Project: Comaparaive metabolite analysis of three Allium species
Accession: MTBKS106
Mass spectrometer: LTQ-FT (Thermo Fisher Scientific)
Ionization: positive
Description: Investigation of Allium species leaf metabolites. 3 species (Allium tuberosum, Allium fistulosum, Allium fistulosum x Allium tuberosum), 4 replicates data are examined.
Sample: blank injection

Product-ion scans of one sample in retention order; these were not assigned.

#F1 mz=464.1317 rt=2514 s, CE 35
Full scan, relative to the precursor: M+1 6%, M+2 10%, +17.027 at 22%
m/z	Int.
191.0928	6
192.0653	8
193.1479	32
194.0578	38
195.0639	100
196.0926	7
207.0170	11
208.0837	21
209.1237	79
210.1602	15
211.1458	12
225.0690	5
226.0324	4
227.0406	3
294.1253	5
309.2172	3
371.2523	4
410.0285	3
420.2609	5
422.7125	7
426.9579	4
432.2943	5
435.8722	5
445.3101	22
446.3257	19
447.8567	11
449.0642	4
454.4235	8

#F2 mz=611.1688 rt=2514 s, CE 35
m/z	Int.
175.2118	2
195.1716	16
196.1652	4
236.2504	6
237.2583	3
334.2488	2
337.2364	2
349.2932	2
365.3341	6
366.2097	11
367.1998	2
368.2549	7
369.3375	7
397.2967	44
398.2834	97
399.3066	15
405.2802	2
435.2938	3
436.1896	8
437.1223	17
438.2682	2
448.2175	41
449.2122	100
450.2859	15
578.2435	32
579.2202	7
592.4036	4
593.3036	7

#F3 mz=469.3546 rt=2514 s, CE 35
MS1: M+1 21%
m/z	Int.
353.3717	4
355.1875	25
368.2646	9
369.3930	7
374.8900	10
379.0866	4
379.8789	7
382.0790	5
386.0063	4
423.1609	17
424.4293	6
425.0785	44
426.0750	22
427.1204	7
428.0305	26
434.2348	4
437.0363	8
437.9123	5
441.1654	7
445.7684	10
449.2337	4
451.2547	32
452.3631	22
453.0738	100
454.0197	71
454.8866	6
456.0919	4
459.8912	5

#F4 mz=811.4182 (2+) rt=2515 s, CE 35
m/z	Int.
308.3009	3
439.2067	3
456.2568	2
538.3787	3
626.4014	2
666.0601	16
680.1226	74
681.0847	12
722.6577	17
723.5432	6
727.7507	4
728.4446	2
736.3245	83
737.1331	100
788.1588	27
788.9809	9
793.2427	12
794.1468	8
801.8653	9
994.3923	5
995.4265	3
1065.5270	10
1066.5555	5
1164.5204	23
1165.5625	16
1166.5271	5
1221.5352	9
1222.5138	8

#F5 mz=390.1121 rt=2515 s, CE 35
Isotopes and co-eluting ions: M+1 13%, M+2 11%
m/z	Int.
137.0156	29
165.1791	12
193.1116	8
220.1120	9
225.1349	10
227.1362	10
242.9605	11
277.2350	8
288.0667	14
307.0081	14
308.0830	100
317.7692	10
334.9046	8
343.1213	13
343.9897	13
349.0667	16
360.4379	10
362.2135	15
363.1618	11
364.7398	9
368.3485	9
371.3404	64
372.3697	87
374.2256	11
375.1523	17
376.1741	12
380.0058	9
380.9296	33

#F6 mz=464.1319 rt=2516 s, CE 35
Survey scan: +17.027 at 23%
m/z	Int.
191.2056	4
192.1336	5
193.0474	48
194.1119	37
195.0334	100
196.0480	16
207.0760	14
208.0579	22
209.1308	71
210.0842	19
211.1530	27
225.9636	7
227.0752	18
239.0687	4
328.7811	5
372.0038	7
405.4457	10
415.3367	4
417.9727	17
420.7617	5
423.0932	7
428.0570	7
432.3535	7
435.6570	9
441.2303	6
445.2936	22
446.1876	21
447.1272	5

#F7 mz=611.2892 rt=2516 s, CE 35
m/z	Int.
195.0778	17
196.1927	6
215.2032	1
224.2591	3
236.1302	7
237.1595	4
334.2050	2
337.1573	2
365.2032	8
366.2419	11
367.2125	2
368.1943	7
369.2147	11
370.3493	2
397.2135	41
398.2387	95
399.2531	19
435.1569	3
436.1725	8
437.1230	13
438.2407	3
448.1821	45
449.2079	100
450.3233	20
578.2020	33
579.2477	9
592.2299	3
593.3241	5

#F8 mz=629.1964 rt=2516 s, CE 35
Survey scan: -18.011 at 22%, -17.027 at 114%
m/z	Int.
207.2492	26
223.1243	28
224.1617	21
266.9297	21
268.1196	14
355.1048	42
356.1176	27
370.4474	20
371.0560	67
371.9221	100
389.8405	13
415.3261	15
445.4246	27
446.0795	20
503.2801	11
536.1097	10
543.0878	11
571.3549	20
583.3395	10
593.2592	23
593.9236	50
607.7372	12
610.1347	43
610.9373	43
611.6642	10
613.8864	26
614.8836	16
620.9450	11

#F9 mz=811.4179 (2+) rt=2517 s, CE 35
m/z	Int.
308.1149	3
421.1124	2
456.1122	2
666.0649	14
666.9993	2
671.5500	2
680.0945	48
681.1019	8
722.6268	15
723.4796	2
727.6910	5
736.5811	100
737.4951	22
787.8661	14
788.5346	12
793.1788	6
793.9751	4
801.6789	6
802.3752	2
994.4695	4
995.5397	2
1065.4630	6
1066.4480	5
1164.5471	16
1165.5735	9
1166.5096	3
1221.5859	6
1222.6226	4

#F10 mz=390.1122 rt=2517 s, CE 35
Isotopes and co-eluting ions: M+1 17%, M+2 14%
m/z	Int.
153.0732	15
165.1231	29
194.2018	7
216.7981	13
268.7366	8
276.9711	7
279.2764	31
282.0932	9
307.9788	100
328.8265	13
331.2257	7
332.6889	14
339.2943	8
344.0404	40
347.2676	14
348.6757	8
354.1114	24
355.2564	13
357.2296	10
358.3400	9
360.3148	8
361.0495	18
369.1377	9
371.3781	61
372.4423	63
375.0426	32
375.8813	11
380.9795	17

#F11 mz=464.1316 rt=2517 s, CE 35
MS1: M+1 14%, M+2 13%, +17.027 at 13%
m/z	Int.
192.8370	34
193.9653	23
195.0753	100
196.1407	12
207.1515	4
208.1232	42
209.1144	75
210.0463	12
211.0634	7
212.7717	7
227.0189	12
280.9169	4
282.2281	3
309.2955	4
371.9646	7
405.8872	3
417.4543	13
420.4427	4
422.7600	10
428.4287	6
436.3056	4
437.1065	3
440.5042	4
445.2586	25
446.0875	40
446.7795	4
454.4489	8
456.7700	3

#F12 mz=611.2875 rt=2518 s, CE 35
m/z	Int.
174.1497	2
195.1063	14
196.0920	7
236.2215	6
237.2909	4
337.3471	2
349.2981	2
365.1468	5
366.2888	12
367.3613	4
368.2573	6
369.2982	10
397.3040	45
398.2815	97
399.3109	16
435.2166	2
436.3205	8
437.2346	15
438.2090	3
448.2586	43
449.2543	100
450.3654	20
561.2291	3
577.5540	2
578.2361	30
579.2684	11
592.3665	5
593.4388	4

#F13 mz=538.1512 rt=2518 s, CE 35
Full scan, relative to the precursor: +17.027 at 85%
m/z	Int.
281.1266	20
282.9590	16
309.2645	16
326.3257	11
425.3032	14
439.5177	21
440.9955	12
449.7585	11
462.2961	15
469.0485	10
469.9366	39
474.2807	15
483.5388	13
492.3038	10
494.8672	21
496.2186	14
500.9050	30
504.2266	11
505.3898	45
510.5651	19
513.2172	11
516.8314	27
519.2851	100
520.1819	69
521.1019	39
521.9641	38
522.7666	31
524.2054	14

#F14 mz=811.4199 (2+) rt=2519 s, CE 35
m/z	Int.
308.2463	2
439.1971	2
456.2252	2
665.7973	7
666.5466	10
680.0674	46
681.0215	11
722.5850	13
723.4563	4
727.6706	6
736.5851	100
737.5032	20
787.8288	7
788.5846	11
793.1550	6
793.9879	3
801.3356	3
801.9444	4
994.4650	4
995.4503	2
1065.4661	8
1066.4794	4
1164.5889	16
1165.5795	12
1166.5889	4
1221.6340	8
1222.6239	7
1223.6001	2

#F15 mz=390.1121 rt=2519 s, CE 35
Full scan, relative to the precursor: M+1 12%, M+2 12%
m/z	Int.
133.1373	14
136.0392	7
137.0941	19
149.0190	11
165.1564	6
224.1007	7
278.0692	13
282.0553	17
297.2193	43
298.0831	66
307.9457	94
322.0080	37
327.3428	6
334.2541	13
335.0429	9
339.2197	7
343.6854	14
348.3186	8
349.3235	10
352.1087	9
354.0770	11
363.0227	8
369.1102	7
372.3984	100
374.2649	9
375.3223	12
376.0508	11
380.6631	15

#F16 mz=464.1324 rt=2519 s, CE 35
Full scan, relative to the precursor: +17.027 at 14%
m/z	Int.
191.0657	6
193.0606	45
194.0388	42
195.0234	99
196.0057	13
207.0585	12
208.1006	40
209.1696	100
210.1532	20
211.0711	17
213.0125	8
227.0133	13
250.0454	5
307.7766	5
335.3481	5
370.9536	6
405.3674	5
415.4616	9
418.1963	8
422.9660	5
428.0645	6
430.1517	5
432.5210	6
440.7523	5
445.3526	32
446.2702	43
449.0394	10
460.8209	5

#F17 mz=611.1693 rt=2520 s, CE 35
m/z	Int.
174.1759	2
175.0604	2
192.2036	2
195.0584	11
196.1818	7
197.1035	2
236.1110	6
237.2249	3
365.4070	6
366.3203	11
367.3058	3
368.2614	6
369.1954	12
397.3039	39
398.2699	100
399.3369	13
414.2248	2
435.2174	2
436.3967	8
437.2854	13
448.2470	41
449.2267	95
450.2104	18
578.1821	33
579.2958	7
581.2610	2
592.3329	4
593.3428	5

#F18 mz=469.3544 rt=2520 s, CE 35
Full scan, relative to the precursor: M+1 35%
m/z	Int.
289.9705	9
311.2687	8
325.1287	8
353.1420	5
354.1802	6
355.1773	17
356.3382	7
368.3331	7
374.9250	4
379.0053	4
380.1123	4
410.3099	4
412.7746	5
422.9530	10
424.4016	8
425.1414	50
426.1223	16
428.1264	18
437.2060	6
440.4532	6
441.1617	5
445.7724	9
450.9131	17
451.7785	8
453.0139	100
453.9879	65
459.2384	4
460.8860	14

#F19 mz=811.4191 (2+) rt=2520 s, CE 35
m/z	Int.
308.2228	2
456.2362	2
538.3798	1
665.8198	7
666.5640	9
680.1039	52
681.0201	10
722.3542	9
723.0546	8
727.7178	3
728.5438	2
736.6014	100
737.4910	21
787.8616	11
788.5889	12
793.3049	7
794.0912	5
801.7158	7
994.4966	4
995.3834	2
1065.4656	7
1066.5388	4
1164.5341	18
1165.5625	12
1166.6711	3
1221.5994	7
1222.5869	4
1223.6108	2

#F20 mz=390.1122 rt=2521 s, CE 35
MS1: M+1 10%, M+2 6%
m/z	Int.
137.1253	34
162.0541	10
164.0921	23
165.0769	40
207.2389	14
214.9883	14
233.8837	13
265.1934	10
276.1940	13
277.1528	26
278.3459	13
307.9322	100
311.2275	11
321.8120	33
334.7159	9
344.3218	15
346.1075	22
349.0118	33
354.3232	10
358.2817	10
360.3629	13
362.3519	13
363.2029	11
372.4113	87
373.3150	17
374.9655	52
375.9640	21
388.2499	10

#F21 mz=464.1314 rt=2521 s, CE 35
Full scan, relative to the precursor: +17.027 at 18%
m/z	Int.
179.0957	5
192.0973	6
192.9771	32
194.0928	25
195.0346	100
196.0555	6
197.0684	3
207.0766	16
208.1339	20
209.0932	63
210.1585	10
211.0946	18
213.0965	7
226.9690	6
234.1161	3
235.8516	3
371.2636	3
372.2204	9
407.7495	3
420.2149	3
422.8935	23
432.3657	4
435.9423	3
445.2111	16
446.3105	23
447.9379	6
448.7765	6
455.8234	3

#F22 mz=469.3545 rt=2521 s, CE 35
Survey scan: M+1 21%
m/z	Int.
195.1811	3
217.1817	3
247.1509	5
353.1880	6
355.1768	18
356.0579	3
368.3990	14
372.0211	3
374.4272	5
413.3541	3
423.2263	3
425.0956	38
426.0359	36
426.9421	3
427.9039	18
433.2307	3
437.1925	13
440.4131	3
442.3694	5
445.5421	6
449.4344	5
451.1743	25
452.2506	16
452.9901	100
454.0281	57
455.0691	10
460.7133	4
465.3819	4

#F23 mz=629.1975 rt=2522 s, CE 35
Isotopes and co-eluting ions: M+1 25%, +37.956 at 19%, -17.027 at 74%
m/z	Int.
207.0620	24
208.0014	11
208.9820	14
223.0322	49
224.0607	22
266.9382	33
268.1021	10
281.2089	17
341.0638	18
355.2405	34
356.0899	56
371.0131	88
371.9963	100
388.7155	17
429.0208	15
430.0703	16
444.6753	33
445.7883	50
539.7444	10
548.8047	17
565.0329	21
569.1125	17
592.5373	32
593.6396	45
610.6456	67
611.4613	83
613.2534	26
613.9664	18

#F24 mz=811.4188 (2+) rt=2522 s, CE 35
m/z	Int.
308.1922	3
456.2095	2
555.2536	2
666.0397	10
666.9602	4
679.7943	27
680.5081	27
681.4111	3
722.6642	13
723.4854	2
727.7952	4
728.4186	3
736.5653	100
737.4080	19
738.1032	3
788.0760	20
789.1786	4
793.6002	8
801.7550	7
994.4153	5
1065.4874	6
1066.4131	5
1164.5836	18
1165.4900	9
1166.6033	3
1221.5823	5
1222.5697	3
1223.5693	2

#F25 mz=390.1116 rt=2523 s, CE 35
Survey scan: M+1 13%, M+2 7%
m/z	Int.
136.1259	6
137.0739	24
165.1938	10
179.2325	9
180.0936	9
211.2423	8
214.2569	8
274.2117	9
276.1936	9
297.3482	8
307.8679	100
322.0455	33
328.6570	9
335.0712	15
336.1429	9
343.2185	19
344.1979	11
347.3123	25
349.0808	9
352.1317	6
359.7923	7
362.0929	9
367.1074	8
371.3144	51
372.3595	100
374.9826	40
375.8289	24
381.2754	10

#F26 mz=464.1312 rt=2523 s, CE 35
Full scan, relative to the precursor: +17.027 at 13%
m/z	Int.
191.1017	5
192.0315	8
193.1088	33
194.0631	36
195.0796	100
196.0119	13
197.0477	6
207.1049	11
208.1557	26
209.1042	75
210.1122	15
211.1754	15
225.9218	8
227.0301	11
229.0811	4
261.0504	4
296.3511	5
400.1471	5
418.2395	8
422.8580	10
428.3310	5
440.6511	4
445.3653	31
446.3470	24
447.2202	5
455.1503	8
456.4711	9
461.0489	5

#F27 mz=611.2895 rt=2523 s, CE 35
m/z	Int.
174.1565	2
195.0903	13
196.1585	6
224.0910	2
236.1483	6
237.1094	5
365.1749	7
366.1948	11
367.2419	2
368.1505	6
369.2524	9
370.2922	2
381.2729	3
397.2399	45
398.2807	100
399.2313	18
435.3724	3
436.2781	8
437.1726	10
438.1735	3
448.1689	45
449.1993	97
450.3182	20
561.3975	2
578.2310	34
579.2449	8
592.2712	3
593.2708	5

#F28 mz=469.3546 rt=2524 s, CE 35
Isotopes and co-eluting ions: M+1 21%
m/z	Int.
272.8048	3
288.1890	2
309.9309	3
353.0212	4
355.3010	16
356.1857	3
357.0854	2
368.3676	12
374.8254	8
376.8300	3
409.3193	3
423.2818	13
424.9954	27
426.0661	27
427.0208	6
428.0084	22
433.1540	2
437.0316	4
438.1589	2
440.9081	5
441.8060	3
445.7480	5
449.3840	5
451.2497	27
452.3234	15
453.0673	100
454.0242	57
454.9123	6

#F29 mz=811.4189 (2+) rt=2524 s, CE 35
m/z	Int.
308.1892	3
438.9318	2
456.2787	2
665.9759	11
666.8866	3
680.1172	53
681.0742	8
722.6099	12
723.5510	3
727.8145	4
728.5269	2
736.5934	100
737.5388	20
788.0597	19
789.1369	5
792.9008	4
793.5796	6
794.2712	2
801.7581	7
994.3621	3
995.4031	3
1065.4879	7
1066.4922	4
1164.5880	16
1165.6040	9
1166.5508	2
1221.5754	6
1222.4879	5

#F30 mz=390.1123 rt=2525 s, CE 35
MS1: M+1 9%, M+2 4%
m/z	Int.
137.0566	19
164.0355	35
165.0453	18
193.1835	8
248.3066	8
249.7371	16
259.2939	8
276.7507	9
291.2975	8
308.0254	57
321.8941	38
343.1614	17
344.1135	10
345.1591	14
347.0206	17
347.8132	8
348.8018	16
351.1788	16
352.0101	8
354.3214	17
357.1736	14
358.3250	13
362.2760	12
363.0936	9
372.3781	100
374.9681	26
376.0373	19
380.9461	44

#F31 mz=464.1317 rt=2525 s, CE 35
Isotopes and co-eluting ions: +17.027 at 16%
m/z	Int.
157.1059	4
193.1133	30
194.1053	41
195.0669	100
196.1104	20
207.1807	19
208.0519	26
209.0216	98
210.0288	16
211.1339	15
212.9118	4
226.1918	6
227.1247	17
228.0970	6
293.3193	5
392.2619	4
415.0371	4
417.8136	5
420.3856	4
422.8618	6
426.7974	4
440.2964	7
444.7212	4
445.3584	31
446.2618	29
448.5229	5
450.3014	7
455.1694	6

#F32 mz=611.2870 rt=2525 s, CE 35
m/z	Int.
174.1590	3
192.1901	3
195.0859	14
196.1180	7
236.2904	5
237.2078	4
337.1700	2
365.1887	4
366.1779	13
367.2203	4
368.3250	6
369.3310	10
397.2648	44
398.2879	90
399.3476	18
414.2925	2
435.3143	2
436.3002	9
437.1771	11
438.1703	2
448.2214	43
449.2588	100
450.2823	25
561.3455	3
578.2682	27
579.2843	12
592.3284	3
593.2438	4

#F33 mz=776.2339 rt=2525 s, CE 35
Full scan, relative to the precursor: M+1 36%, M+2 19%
m/z	Int.
281.1296	39
297.0062	9
323.0437	8
353.3651	7
355.1027	9
370.9495	16
427.8372	11
429.0214	29
444.8047	13
502.9097	14
511.3126	8
533.4791	9
538.4703	14
630.1398	7
631.9872	16
645.6642	31
688.5826	11
702.2397	100
716.4655	7
737.8094	7
739.7306	18
740.4946	27
744.2930	19
745.4046	10
753.8223	8
757.3845	39
758.3101	35
759.4973	45

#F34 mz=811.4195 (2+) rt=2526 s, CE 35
m/z	Int.
308.2201	2
439.1766	2
609.4193	2
666.0455	12
666.9452	2
679.8445	27
680.5833	23
722.4523	10
723.1627	7
727.7949	5
736.5989	100
737.4700	23
788.1230	20
789.1003	6
792.7361	2
793.3453	7
794.1579	4
801.6389	6
802.4796	2
994.4673	4
995.5982	2
1065.5168	7
1066.5679	5
1164.4810	13
1165.5382	10
1166.7106	3
1221.6365	5
1222.6591	5

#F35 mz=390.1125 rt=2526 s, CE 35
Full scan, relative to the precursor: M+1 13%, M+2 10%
m/z	Int.
165.0466	55
178.2218	14
234.1472	10
245.1906	8
250.1193	17
268.1498	8
276.1802	8
279.0930	9
281.2563	9
291.1756	8
302.8010	14
308.0565	100
321.9936	24
329.3464	11
331.3868	12
334.4037	33
335.1492	17
342.1577	10
343.2217	16
344.1380	65
346.9369	13
353.8647	23
354.8543	10
358.1668	7
372.3994	77
374.9540	23
376.1424	53
381.2751	17

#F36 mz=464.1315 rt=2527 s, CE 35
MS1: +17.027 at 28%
m/z	Int.
192.0559	5
193.0818	39
193.9653	33
195.1289	100
196.1428	18
207.1349	7
208.1125	28
209.0497	89
210.0982	18
211.0860	23
227.0218	20
228.9594	4
368.2718	3
370.0021	3
382.7949	5
402.4948	4
419.9492	4
421.2409	5
422.6559	5
427.4257	4
428.2587	4
435.0578	5
445.1690	14
445.8251	33
446.5473	17
448.7699	5
455.0840	4
459.4940	5

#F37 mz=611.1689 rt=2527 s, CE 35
m/z	Int.
174.0775	2
195.1219	12
196.1107	6
236.1102	6
237.0773	4
349.1288	2
365.3516	6
366.2673	10
367.2587	3
368.2131	5
369.2606	9
397.2891	45
398.2736	100
399.2207	14
405.4032	3
414.3797	2
435.1882	2
436.1791	7
437.1575	16
448.2251	48
449.2515	100
450.3092	15
577.6642	5
578.2895	31
579.2675	7
581.0867	2
592.3532	3
593.3107	5

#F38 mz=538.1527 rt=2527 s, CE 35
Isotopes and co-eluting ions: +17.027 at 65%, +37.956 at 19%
m/z	Int.
267.8412	12
308.3565	22
356.2401	12
364.4201	19
367.7656	15
387.4454	13
417.3737	17
421.4952	15
423.9579	12
439.1913	16
444.4428	24
457.4030	13
469.8881	55
480.8392	20
486.9866	16
490.9666	12
492.2628	33
493.5133	27
494.6790	16
495.9100	33
501.8893	30
509.7525	14
510.4663	35
519.1868	100
520.3188	84
521.1737	27
526.7195	15
529.2031	33

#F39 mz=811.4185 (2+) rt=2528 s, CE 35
m/z	Int.
308.2260	3
456.1473	2
555.3663	2
666.0872	12
667.0439	3
680.0958	50
681.0117	12
722.5828	14
723.5574	4
727.6976	5
728.5532	4
736.5745	100
737.5818	22
788.0938	18
789.0574	5
793.3070	7
794.0410	5
801.7737	3
994.4644	3
995.5308	2
1065.5349	7
1066.5806	5
1164.5500	16
1165.5244	13
1166.5293	4
1221.6322	9
1222.5903	4
1223.6487	2

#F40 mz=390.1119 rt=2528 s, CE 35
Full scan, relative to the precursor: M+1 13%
m/z	Int.
137.0724	18
164.1717	16
165.1875	20
178.1578	15
206.2147	9
222.9832	7
251.1177	16
297.7634	19
307.9650	70
320.1074	7
321.9924	15
330.1903	10
333.8456	10
335.1992	13
335.9792	9
343.1026	7
344.3184	32
345.9773	12
348.1785	16
354.3683	13
359.9455	9
361.9382	13
370.6820	11
371.3590	53
372.3019	100
374.7362	23
375.8739	50
380.4448	9

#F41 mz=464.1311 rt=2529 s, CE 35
m/z	Int.
191.9497	3
193.1028	28
194.0458	33
195.0478	87
195.9625	7
207.2022	8
208.0877	23
209.0427	100
210.0261	15
211.0982	17
212.2106	3
225.2624	3
227.0668	6
235.9206	5
319.9550	3
347.2927	3
372.4068	4
375.4400	3
416.1310	5
420.3432	6
423.2151	3
427.4482	3
432.6580	5
436.3540	5
440.7144	3
445.4159	24
446.3563	22
456.1090	5

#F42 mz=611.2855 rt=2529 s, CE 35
m/z	Int.
174.1992	3
195.0685	17
196.1956	12
236.2154	8
237.2970	3
365.1459	6
366.3254	14
367.2039	3
368.2216	4
369.2877	10
370.2836	5
397.2462	36
398.2659	95
399.3267	19
405.2028	2
414.2340	3
435.2364	3
436.1960	9
437.1638	14
438.2856	2
448.3700	51
449.2585	100
450.2641	26
561.2840	2
578.1643	30
579.2784	11
592.3206	4
593.4291	4

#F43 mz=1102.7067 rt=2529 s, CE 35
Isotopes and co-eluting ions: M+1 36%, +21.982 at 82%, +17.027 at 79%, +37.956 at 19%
m/z	Int.
339.2299	9
357.0093	3
372.3811	3
485.3567	20
486.2517	12
487.2855	4
504.3797	6
514.4297	5
536.2660	3
598.2554	3
607.3076	7
608.3997	4
632.3699	3
647.2593	32
648.3088	22
665.3211	100
666.2878	71
834.4491	7
891.2565	5
892.3491	12
893.4067	7
970.4237	4
971.4305	10
989.3922	5
1043.4681	8
1044.4578	18
1083.5750	17
1084.6342	38

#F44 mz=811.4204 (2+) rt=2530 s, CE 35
m/z	Int.
308.0993	5
538.4080	3
665.7999	11
666.5567	16
671.2316	4
680.1198	82
681.0802	13
722.6080	21
723.4092	4
727.7162	8
736.3687	100
737.0399	87
737.8916	8
780.1043	3
788.1718	35
788.9957	8
793.2298	12
794.1369	7
802.0477	9
994.5035	7
1065.4550	10
1066.4844	5
1164.5607	25
1165.6217	14
1166.5482	5
1221.5366	11
1222.5844	8
1223.5316	4

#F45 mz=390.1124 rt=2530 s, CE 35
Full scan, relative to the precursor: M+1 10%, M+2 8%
m/z	Int.
137.1010	8
150.0210	5
164.0492	14
165.0518	13
207.0119	6
249.0578	9
249.8505	9
278.9683	6
281.1386	5
292.1645	7
297.7672	17
307.9952	100
320.2215	8
322.0627	13
328.2594	5
334.9394	7
341.0732	6
343.3894	6
346.0266	15
354.2647	13
360.3447	7
362.1259	6
365.1115	11
372.2981	66
374.7083	11
375.3184	7
376.1386	10
381.6526	8

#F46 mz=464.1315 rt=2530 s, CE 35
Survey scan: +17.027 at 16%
m/z	Int.
149.0166	3
192.1359	7
193.0829	31
194.1155	43
195.0999	100
196.0759	4
207.0438	8
208.0855	26
209.0481	82
210.1035	13
210.9787	15
212.9821	7
227.1319	13
280.1355	4
318.2297	3
379.1018	4
404.2761	4
409.2883	5
417.7386	12
420.2459	7
421.3703	5
422.3072	4
436.7772	12
438.7460	5
441.2655	4
445.3730	21
446.2172	29
456.1566	4

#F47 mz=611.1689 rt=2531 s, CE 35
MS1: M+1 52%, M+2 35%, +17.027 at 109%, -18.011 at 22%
m/z	Int.
174.1500	2
195.0442	12
196.1975	6
224.2258	2
236.2048	7
237.2134	5
365.2726	6
366.2004	15
367.2499	2
368.1602	5
369.1859	10
381.3205	2
397.2243	48
398.2187	97
399.2961	12
414.4496	3
435.3496	2
436.2511	7
437.1542	13
438.1619	3
448.2602	52
449.1996	100
450.1815	14
561.0036	4
578.2438	32
579.3943	6
592.2352	3
593.2584	3

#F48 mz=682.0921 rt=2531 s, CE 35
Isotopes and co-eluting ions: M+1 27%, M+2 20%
m/z	Int.
411.0457	3
426.9705	43
439.9353	1
441.9839	100
516.0334	21
664.0021	23
666.0722	2

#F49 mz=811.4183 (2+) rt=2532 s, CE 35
m/z	Int.
308.1638	5
456.3328	3
666.0328	22
667.1708	4
680.0778	83
680.8978	12
722.6766	17
723.5240	6
727.3881	3
728.2064	9
736.3607	100
737.0685	89
738.0067	5
788.0620	27
789.0086	6
793.2530	9
794.1420	8
801.8187	10
994.4131	6
995.4799	4
1065.4756	13
1066.5073	7
1164.5513	25
1165.5618	17
1166.5400	5
1221.5955	12
1222.5769	8
1223.5789	4

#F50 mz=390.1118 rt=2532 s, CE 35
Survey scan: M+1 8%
m/z	Int.
137.1237	35
164.1655	33
165.1441	34
178.8870	10
222.0834	12
233.2514	16
272.1910	16
278.2716	21
279.2549	11
308.0856	100
317.1865	13
320.0976	16
321.9753	42
333.1962	18
333.8465	14
336.0399	19
344.1461	51
347.1555	17
349.1541	21
354.1100	11
363.6823	10
366.9577	9
368.2105	12
370.1853	9
372.4510	52
375.1046	15
375.9794	12
382.0039	25

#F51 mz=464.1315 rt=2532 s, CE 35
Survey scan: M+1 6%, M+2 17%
m/z	Int.
179.1413	7
191.1728	3
192.8416	33
194.0776	20
195.0432	100
196.0941	6
207.0678	11
208.0576	24
209.0327	80
210.0139	15
211.0244	22
211.9890	3
212.8858	4
225.8725	3
226.9773	18
249.0490	4
269.2450	6
365.1362	3
381.9855	3
403.3271	3
405.3780	3
418.1197	4
419.1487	3
422.7090	6
428.2368	4
436.9027	5
446.4096	23
448.9310	3
